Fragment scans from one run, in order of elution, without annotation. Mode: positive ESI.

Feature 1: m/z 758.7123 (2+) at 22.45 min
No.	Ion m/z	Rel. Int.
1	58.0650	7
2	74.0964	98
3	105.0698	38
4	117.0700	12
5	122.0961	7
6	131.0853	9
7	355.2991	10
8	384.3255	72
9	386.3399	11
10	401.3528	40
11	403.3674	7
12	414.3725	100
13	431.3983	19
14	652.1075	6

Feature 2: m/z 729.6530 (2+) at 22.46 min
No.	Ion m/z	Rel. Int.
1	105.0698	59
2	117.0697	25
3	122.0965	10
4	131.0853	33
5	145.1010	17
6	355.2998	12
7	384.3262	100
8	385.3286	33
9	386.3411	40
10	387.3445	9
11	401.3522	39
12	402.3564	15
13	412.3567	70
14	429.3850	23

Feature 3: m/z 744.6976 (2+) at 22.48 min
No.	Ion m/z	Rel. Int.
1	59.0605	10
2	60.0809	14
3	105.0698	59
4	117.0698	8
5	122.0964	10
6	131.0854	15
7	145.1011	6
8	355.2970	9
9	384.3253	79
10	386.3412	100
11	401.3522	44
12	403.3678	27
13	417.3450	5
14	667.6146	12

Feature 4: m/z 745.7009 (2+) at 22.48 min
No.	Ion m/z	Rel. Int.
1	60.0809	13
2	105.0699	51
3	117.0698	14
4	131.0854	23
5	355.2988	9
6	384.3252	100
7	385.3290	42
8	386.3398	39
9	387.3446	45
10	401.3532	59
11	402.3535	17
12	403.3673	9
13	404.3716	12
14	665.5963	16

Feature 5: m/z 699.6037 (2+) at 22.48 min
No.	Ion m/z	Rel. Int.
1	91.9915	9
2	105.0699	100
3	117.0699	19
4	122.0966	25
5	131.0855	28
6	145.1009	18
7	355.2987	13
8	382.3095	34
9	384.3256	94
10	399.3365	35
11	400.3642	27
12	401.3520	34
13	417.3463	19
14	663.5779	16

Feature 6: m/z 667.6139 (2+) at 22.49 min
No.	Ion m/z	Rel. Int.
1	100.1120	54
2	101.1154	13
3	105.0698	90
4	117.0701	17
5	117.1387	11
6	131.0855	20
7	381.3849	17
8	382.3859	30
9	383.3930	31
10	384.3263	34
11	384.4020	29
12	385.4052	21
13	386.3407	100
14	649.6526	46

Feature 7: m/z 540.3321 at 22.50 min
No.	Ion m/z	Rel. Int.
1	52.9183	76
2	88.8821	85
3	91.9917	85
4	226.9611	92
5	345.9718	99
6	531.2364	100

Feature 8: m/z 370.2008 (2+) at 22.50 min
No.	Ion m/z	Rel. Int.
1	70.0650	3
2	84.0808	8
3	86.0600	2
4	107.0490	4
5	110.0597	2
6	133.0648	3
7	198.1851	4
8	199.1883	6
9	240.9903	2
10	262.6511	2
11	264.1572	2
12	328.1541	10
13	352.1899	3
14	370.2008	100

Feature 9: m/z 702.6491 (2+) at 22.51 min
No.	Ion m/z	Rel. Int.
1	105.0698	37
2	106.0731	6
3	117.0697	18
4	131.0854	23
5	132.0886	7
6	145.1008	9
7	355.2989	12
8	356.3023	14
9	358.3095	20
10	384.3256	85
11	385.3289	100
12	401.3520	41
13	402.3554	53
14	666.5992	14

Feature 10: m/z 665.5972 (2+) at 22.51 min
No.	Ion m/z	Rel. Int.
1	55.0545	2
2	81.0701	2
3	83.0853	4
4	95.0852	2
5	100.1120	95
6	105.0696	2
7	117.0700	2
8	117.1385	20
9	364.3567	21
10	366.3721	25
11	381.3834	92
12	383.3990	100
13	384.3246	4
14	647.6438	62

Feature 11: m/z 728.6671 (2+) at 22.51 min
No.	Ion m/z	Rel. Int.
1	105.0697	31
2	117.0698	12
3	122.0963	7
4	131.0854	17
5	145.1014	6
6	187.1484	4
7	355.2982	9
8	367.2971	4
9	383.3900	4
10	384.3257	100
11	386.3413	33
12	401.3514	40
13	403.3681	4
14	665.6036	7

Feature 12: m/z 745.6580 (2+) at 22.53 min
No.	Ion m/z	Rel. Int.
1	60.0809	11
2	105.0698	47
3	117.0700	12
4	131.0854	12
5	384.3257	100
6	385.3293	33
7	386.3408	41
8	387.3448	54
9	401.3529	57
10	402.3551	18
11	403.3654	11
12	404.3709	12
13	665.6057	17
14	668.6157	8

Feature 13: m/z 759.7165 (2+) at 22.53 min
No.	Ion m/z	Rel. Int.
1	59.0605	100
2	74.0964	55
3	78.8474	5
4	105.0699	25
5	131.0854	7
6	356.3041	6
7	384.3256	18
8	385.3287	22
9	386.3416	7
10	401.3516	15
11	402.3551	15
12	414.3720	14
13	415.3744	32
14	609.5251	6

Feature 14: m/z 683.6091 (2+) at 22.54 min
No.	Ion m/z	Rel. Int.
1	100.1120	70
2	101.1153	16
3	105.0697	35
4	117.0697	18
5	131.0855	25
6	355.2986	14
7	365.3597	24
8	366.3625	14
9	381.3833	45
10	382.3864	98
11	383.3902	59
12	384.3256	100
13	401.3521	32
14	647.6352	98

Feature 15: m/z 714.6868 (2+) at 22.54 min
No.	Ion m/z	Rel. Int.
1	105.0698	53
2	109.1008	2
3	117.0701	2
4	122.0963	4
5	131.0855	3
6	358.3080	2
7	384.3261	10
8	385.3297	7
9	386.3413	100
10	387.3450	4
11	401.3523	2
12	403.3686	17
13	414.3726	8
14	415.3757	14

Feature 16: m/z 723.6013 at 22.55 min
No.	Ion m/z	Rel. Int.
1	59.0494	3
2	59.0606	3
3	91.9912	3
4	165.8683	1
5	167.9828	2
6	173.9870	1
7	723.5999	100

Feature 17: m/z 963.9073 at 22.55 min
No.	Ion m/z	Rel. Int.
1	83.0850	3
2	100.1119	36
3	117.1384	5
4	144.1549	3
5	208.0188	2
6	312.7132	2
7	313.7633	2
8	364.3558	22
9	381.3835	100
10	455.4641	2
11	645.6277	97
12	696.3344	2

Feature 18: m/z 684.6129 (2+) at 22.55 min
No.	Ion m/z	Rel. Int.
1	100.1119	20
2	105.0699	38
3	117.0700	17
4	131.0854	22
5	355.2974	13
6	356.3026	12
7	382.3869	28
8	383.3904	38
9	384.3249	60
10	385.3287	100
11	386.3409	13
12	401.3533	20
13	402.3547	21
14	648.6386	40

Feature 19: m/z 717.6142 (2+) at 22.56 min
No.	Ion m/z	Rel. Int.
1	105.0697	99
2	117.0694	19
3	122.0964	22
4	131.0856	17
5	372.3269	22
6	382.3104	21
7	384.3253	100
8	385.3297	25
9	386.3415	32
10	387.3454	43
11	399.3380	19
12	401.3520	31
13	402.3554	16
14	417.3465	31

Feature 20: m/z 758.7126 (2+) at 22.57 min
No.	Ion m/z	Rel. Int.
1	58.0653	11
2	74.0964	100
3	105.0698	49
4	117.0699	8
5	122.0964	6
6	131.0854	14
7	355.2960	6
8	367.2938	6
9	384.3253	81
10	386.3425	22
11	401.3521	33
12	414.3729	98
13	431.4001	18
14	695.6281	7

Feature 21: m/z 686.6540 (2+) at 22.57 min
No.	Ion m/z	Rel. Int.
1	105.0698	86
2	106.0733	15
3	117.0698	13
4	122.0964	10
5	131.0854	17
6	356.3003	9
7	384.3256	42
8	385.3288	56
9	386.3412	92
10	387.3445	100
11	401.3522	13
12	402.3551	18
13	403.3675	13
14	404.3699	17

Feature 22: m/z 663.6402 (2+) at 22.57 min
No.	Ion m/z	Rel. Int.
1	83.0852	4
2	90.8682	4
3	100.1120	52
4	117.1384	8
5	170.0180	6
6	200.1999	5
7	364.3570	22
8	381.3826	100
9	383.1396	15
10	439.2038	36
11	495.2654	59
12	551.3314	28
13	607.3888	11
14	645.6277	32

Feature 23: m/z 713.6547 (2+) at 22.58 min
No.	Ion m/z	Rel. Int.
1	105.0697	72
2	117.0698	10
3	122.0966	9
4	131.0854	16
5	145.1010	5
6	355.2992	13
7	384.3250	56
8	386.3410	25
9	387.3435	9
10	401.3531	21
11	412.3559	10
12	414.3723	100
13	431.3982	14
14	541.0983	4

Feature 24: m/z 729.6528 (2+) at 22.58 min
No.	Ion m/z	Rel. Int.
1	105.0699	61
2	117.0697	26
3	122.0963	11
4	131.0856	36
5	145.1011	14
6	355.2980	15
7	384.3257	100
8	385.3279	28
9	386.3406	31
10	387.3440	11
11	401.3521	48
12	402.3549	11
13	412.3566	64
14	429.3834	27

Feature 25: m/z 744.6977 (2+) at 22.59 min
No.	Ion m/z	Rel. Int.
1	59.0606	10
2	60.0810	14
3	105.0699	51
4	117.0697	10
5	122.0965	11
6	131.0856	15
7	145.1014	6
8	355.3004	13
9	382.3078	7
10	384.3257	75
11	386.3415	100
12	401.3529	32
13	403.3677	24
14	667.6107	9

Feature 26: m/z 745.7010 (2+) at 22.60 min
No.	Ion m/z	Rel. Int.
1	60.0810	17
2	105.0698	50
3	117.0696	16
4	131.0856	19
5	384.3254	100
6	385.3294	37
7	386.3412	46
8	387.3438	45
9	401.3525	64
10	402.3546	20
11	403.3664	11
12	404.3711	14
13	665.5972	20
14	668.6104	10

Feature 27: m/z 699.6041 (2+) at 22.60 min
No.	Ion m/z	Rel. Int.
1	91.9910	13
2	105.0698	78
3	117.0700	15
4	122.0964	18
5	131.0855	20
6	145.1009	10
7	355.2973	12
8	382.3111	34
9	384.3254	100
10	399.3380	23
11	400.3136	9
12	400.3563	17
13	401.3493	28
14	417.3464	14

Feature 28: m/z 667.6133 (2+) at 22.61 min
No.	Ion m/z	Rel. Int.
1	100.1120	52
2	101.1155	14
3	105.0698	79
4	117.0698	11
5	117.1383	13
6	131.0854	12
7	381.3837	15
8	382.3864	28
9	383.3926	31
10	384.3253	43
11	384.4013	37
12	385.4046	24
13	386.3413	100
14	649.6498	41

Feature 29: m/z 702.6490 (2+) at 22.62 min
No.	Ion m/z	Rel. Int.
1	105.0698	43
2	106.0732	7
3	117.0697	20
4	131.0855	26
5	132.0891	8
6	145.1009	12
7	355.3000	14
8	356.3033	12
9	358.3101	19
10	384.3255	88
11	385.3288	100
12	401.3522	36
13	402.3552	47
14	666.5987	14

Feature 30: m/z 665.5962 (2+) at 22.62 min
No.	Ion m/z	Rel. Int.
1	55.0544	2
2	81.0698	2
3	83.0856	5
4	97.1011	2
5	100.1120	98
6	105.0700	2
7	117.1385	17
8	131.0853	2
9	364.3568	24
10	366.3732	21
11	381.3834	100
12	383.3990	93
13	384.3261	4
14	647.6448	69

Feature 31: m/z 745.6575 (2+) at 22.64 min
No.	Ion m/z	Rel. Int.
1	105.0699	39
2	117.0698	12
3	122.0964	9
4	131.0853	15
5	355.2983	11
6	384.3257	100
7	385.3293	27
8	386.3419	39
9	387.3443	49
10	401.3527	56
11	402.3562	16
12	403.3667	9
13	404.3707	12
14	665.5948	14

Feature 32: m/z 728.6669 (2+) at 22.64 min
No.	Ion m/z	Rel. Int.
1	91.9912	6
2	105.0698	42
3	117.0699	9
4	122.0967	9
5	131.0855	16
6	145.1019	6
7	355.2978	17
8	367.2984	5
9	384.3261	100
10	385.3301	7
11	386.3409	26
12	401.3517	41
13	647.6382	7
14	665.5952	12

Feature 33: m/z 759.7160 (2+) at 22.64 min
No.	Ion m/z	Rel. Int.
1	58.0654	5
2	59.0606	100
3	74.0964	56
4	91.6684	5
5	105.0699	21
6	131.0853	6
7	384.3258	22
8	385.3302	21
9	386.3405	8
10	401.3524	14
11	402.3542	10
12	414.3719	18
13	415.3744	30
14	502.7106	5

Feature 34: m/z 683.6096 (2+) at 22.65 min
No.	Ion m/z	Rel. Int.
1	100.1120	70
2	101.1153	19
3	105.0698	33
4	117.0696	19
5	131.0856	20
6	355.2983	18
7	365.3606	19
8	366.3631	14
9	381.3833	45
10	382.3867	91
11	383.3900	62
12	384.3255	100
13	401.3515	30
14	647.6351	93

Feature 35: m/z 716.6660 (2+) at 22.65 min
No.	Ion m/z	Rel. Int.
1	105.0697	51
2	117.0698	10
3	122.0963	9
4	131.0855	13
5	355.2985	7
6	358.3104	19
7	372.3269	5
8	384.3252	58
9	386.3411	100
10	387.3443	12
11	388.3447	6
12	401.3519	23
13	403.3674	20
14	667.6104	9

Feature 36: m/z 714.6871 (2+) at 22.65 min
No.	Ion m/z	Rel. Int.
1	105.0698	52
2	106.0731	2
3	122.0961	6
4	131.0846	2
5	145.1013	2
6	358.3106	2
7	384.3270	9
8	385.3293	5
9	386.3412	100
10	401.3518	3
11	402.3551	2
12	403.3683	20
13	414.3727	11
14	415.3767	11

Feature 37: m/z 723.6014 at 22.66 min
No.	Ion m/z	Rel. Int.
1	59.0495	2
2	59.0605	2
3	66.9616	1
4	84.0285	1
5	723.6000	100

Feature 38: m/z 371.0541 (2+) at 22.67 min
No.	Ion m/z	Rel. Int.
1	57.0701	5
2	71.0855	4
3	101.0596	10
4	111.0440	10
5	116.9679	45
6	129.0546	16
7	147.0651	10
8	159.0154	3
9	184.8560	3
10	195.0359	100
11	268.9489	6
12	285.0092	2
13	310.9953	6
14	329.0060	4

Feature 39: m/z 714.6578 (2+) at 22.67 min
No.	Ion m/z	Rel. Int.
1	97.1009	3
2	105.0697	56
3	106.0733	4
4	117.0700	4
5	122.0964	8
6	131.0855	5
7	358.3085	3
8	384.3250	9
9	385.3284	7
10	386.3413	100
11	401.3542	2
12	403.3681	18
13	414.3732	8
14	415.3753	13

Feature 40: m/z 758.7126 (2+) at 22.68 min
No.	Ion m/z	Rel. Int.
1	58.0653	10
2	74.0963	100
3	105.0699	40
4	117.0699	11
5	131.0852	15
6	355.2966	7
7	384.3256	75
8	386.3403	17
9	401.3535	33
10	412.3589	8
11	414.3720	92
12	431.3974	22
13	695.6497	9
14	696.3284	7

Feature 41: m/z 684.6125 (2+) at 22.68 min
No.	Ion m/z	Rel. Int.
1	100.1120	31
2	105.0697	53
3	117.0697	24
4	131.0854	32
5	356.3029	21
6	382.3861	51
7	383.3898	52
8	384.3254	79
9	384.3914	20
10	385.3289	100
11	386.3410	24
12	401.3527	29
13	402.3556	34
14	648.6359	49

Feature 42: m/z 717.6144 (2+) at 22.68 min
No.	Ion m/z	Rel. Int.
1	105.0698	100
2	117.0701	18
3	122.0961	19
4	131.0854	31
5	372.3264	25
6	382.3107	19
7	384.3259	96
8	385.3290	32
9	386.3414	31
10	387.3448	43
11	400.3211	18
12	401.3537	38
13	402.3564	18
14	417.3477	26

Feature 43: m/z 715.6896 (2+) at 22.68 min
No.	Ion m/z	Rel. Int.
1	59.0605	6
2	105.0698	58
3	106.0731	11
4	122.0966	6
5	384.3253	15
6	385.3283	9
7	386.3411	73
8	387.3448	100
9	403.3675	7
10	404.3727	11
11	414.3707	7
12	415.3736	12
13	416.3776	7
14	482.9333	6

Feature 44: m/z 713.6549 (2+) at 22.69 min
No.	Ion m/z	Rel. Int.
1	91.9985	6
2	105.0698	66
3	117.0695	8
4	122.0961	8
5	131.0849	14
6	355.2987	7
7	384.3256	53
8	386.3423	16
9	387.3456	5
10	401.3503	19
11	412.3551	8
12	414.3193	6
13	414.3726	100
14	431.3985	13

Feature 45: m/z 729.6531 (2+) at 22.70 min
No.	Ion m/z	Rel. Int.
1	105.0698	49
2	117.0696	23
3	131.0856	28
4	145.1013	10
5	383.3304	7
6	384.3255	100
7	385.3294	31
8	386.3406	43
9	387.3448	9
10	401.3520	42
11	402.3551	14
12	403.3670	9
13	412.3569	69
14	429.3840	30

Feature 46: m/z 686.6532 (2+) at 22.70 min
No.	Ion m/z	Rel. Int.
1	105.0698	82
2	106.0731	16
3	117.0696	13
4	122.0962	13
5	131.0855	14
6	356.3026	8
7	384.3259	34
8	385.3292	48
9	386.3413	84
10	387.3446	100
11	401.3516	11
12	402.3545	13
13	403.3680	12
14	404.3706	13

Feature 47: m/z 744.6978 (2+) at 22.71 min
No.	Ion m/z	Rel. Int.
1	59.0606	11
2	60.0810	15
3	105.0698	58
4	117.0697	12
5	122.0965	10
6	131.0854	16
7	145.1011	6
8	355.3000	10
9	382.3093	7
10	384.3255	77
11	386.3412	100
12	401.3517	35
13	403.3669	28
14	667.6097	8

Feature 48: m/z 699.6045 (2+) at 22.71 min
No.	Ion m/z	Rel. Int.
1	91.9977	12
2	105.0699	73
3	117.0699	13
4	122.0963	16
5	131.0856	26
6	145.1012	11
7	355.2996	20
8	382.3102	41
9	384.3263	100
10	386.3423	12
11	399.3341	21
12	400.3565	22
13	401.3529	34
14	417.3472	20

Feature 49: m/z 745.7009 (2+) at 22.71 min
No.	Ion m/z	Rel. Int.
1	105.0698	37
2	117.0697	7
3	122.0963	12
4	131.0856	11
5	355.2990	11
6	384.3256	100
7	385.3290	35
8	386.3409	43
9	387.3443	51
10	401.3526	70
11	402.3553	17
12	403.3669	10
13	404.3722	14
14	665.5964	16

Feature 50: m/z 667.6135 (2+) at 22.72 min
No.	Ion m/z	Rel. Int.
1	100.1120	47
2	101.1151	15
3	105.0698	100
4	117.0701	16
5	131.0856	20
6	367.3749	13
7	381.3834	16
8	382.3870	29
9	383.3949	33
10	384.3262	40
11	384.4027	31
12	385.4060	22
13	386.3413	97
14	649.6497	49

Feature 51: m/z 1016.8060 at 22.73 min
No.	Ion m/z	Rel. Int.
1	81.0698	87
2	95.0853	100
3	109.1012	54
4	119.0855	57
5	133.1011	44
6	239.2359	52
7	263.2377	43
8	313.2726	55
9	385.3283	49
10	575.5010	73
11	593.5125	42
12	623.5057	61
13	629.4881	97
14	698.1699	41

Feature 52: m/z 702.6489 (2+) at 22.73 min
No.	Ion m/z	Rel. Int.
1	105.0698	36
2	117.0697	19
3	122.0963	6
4	131.0855	23
5	145.1010	7
6	355.3003	12
7	356.3006	15
8	358.3098	16
9	367.3003	6
10	384.3257	76
11	385.3289	100
12	401.3521	31
13	402.3555	45
14	666.5998	12

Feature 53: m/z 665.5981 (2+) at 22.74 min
No.	Ion m/z	Rel. Int.
1	55.0544	2
2	81.0698	2
3	83.0854	4
4	95.0856	2
5	100.1120	92
6	105.0699	3
7	117.1385	19
8	131.0855	2
9	364.3571	26
10	366.3728	24
11	381.3836	100
12	383.3992	93
13	384.3269	5
14	647.6443	74

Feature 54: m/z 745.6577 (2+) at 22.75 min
No.	Ion m/z	Rel. Int.
1	60.0809	13
2	105.0698	51
3	117.0698	11
4	131.0855	17
5	355.2998	18
6	384.3253	100
7	385.3282	41
8	386.3417	43
9	387.3451	61
10	401.3532	60
11	402.3571	21
12	403.3673	9
13	404.3691	9
14	665.5983	17

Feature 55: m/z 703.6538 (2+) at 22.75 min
No.	Ion m/z	Rel. Int.
1	105.0697	43
2	117.0697	18
3	131.0853	23
4	132.0888	14
5	356.3021	15
6	358.3091	14
7	359.3138	21
8	384.3254	45
9	385.3287	100
10	386.3322	57
11	401.3528	21
12	402.3551	43
13	403.3581	28
14	667.6025	13

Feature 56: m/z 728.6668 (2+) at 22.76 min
No.	Ion m/z	Rel. Int.
1	105.0697	46
2	117.0696	13
3	131.0851	19
4	145.1015	8
5	187.1479	5
6	201.1633	6
7	355.2972	10
8	367.2971	6
9	382.3860	7
10	384.3251	100
11	386.3416	37
12	401.3522	44
13	647.6302	8
14	665.5983	6

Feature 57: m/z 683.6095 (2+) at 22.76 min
No.	Ion m/z	Rel. Int.
1	100.1120	74
2	101.1154	21
3	105.0697	35
4	117.0699	24
5	117.1384	13
6	131.0855	25
7	365.3596	26
8	366.3636	18
9	381.3835	46
10	382.3867	100
11	383.3896	75
12	384.3258	98
13	401.3524	30
14	647.6351	100

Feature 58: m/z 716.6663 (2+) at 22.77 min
No.	Ion m/z	Rel. Int.
1	105.0698	54
2	117.0700	8
3	122.0963	7
4	131.0857	14
5	355.2989	9
6	358.3098	16
7	372.3259	6
8	384.3258	71
9	386.3415	100
10	387.3430	12
11	388.3480	7
12	401.3528	28
13	403.3681	25
14	667.6115	7

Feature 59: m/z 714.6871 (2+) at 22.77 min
No.	Ion m/z	Rel. Int.
1	58.0653	3
2	105.0698	53
3	117.0699	3
4	122.0962	7
5	131.0854	3
6	384.3254	8
7	385.3291	8
8	386.3412	100
9	401.3500	3
10	402.3561	2
11	403.3671	18
12	414.3731	12
13	415.3759	12
14	432.4017	3

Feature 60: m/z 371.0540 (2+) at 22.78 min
No.	Ion m/z	Rel. Int.
1	57.0699	4
2	71.0854	4
3	91.0574	3
4	101.0595	10
5	111.0440	13
6	116.9679	46
7	129.0545	17
8	147.0651	10
9	159.0150	3
10	184.8562	3
11	195.0360	100
12	268.9491	6
13	310.9967	5
14	329.0078	3

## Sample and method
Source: Homo sapiens
MS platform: Thermo Q Exactive Orbitrap
Preparation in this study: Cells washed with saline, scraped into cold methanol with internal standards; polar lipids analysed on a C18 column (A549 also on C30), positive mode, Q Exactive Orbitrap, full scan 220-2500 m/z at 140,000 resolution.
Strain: A549
Time: 24 hours
Treatment: 13C3 serine tracer
Method: reversed phase C30, positive mode
Material: lung cancer cells
Genotype: wild type
Study: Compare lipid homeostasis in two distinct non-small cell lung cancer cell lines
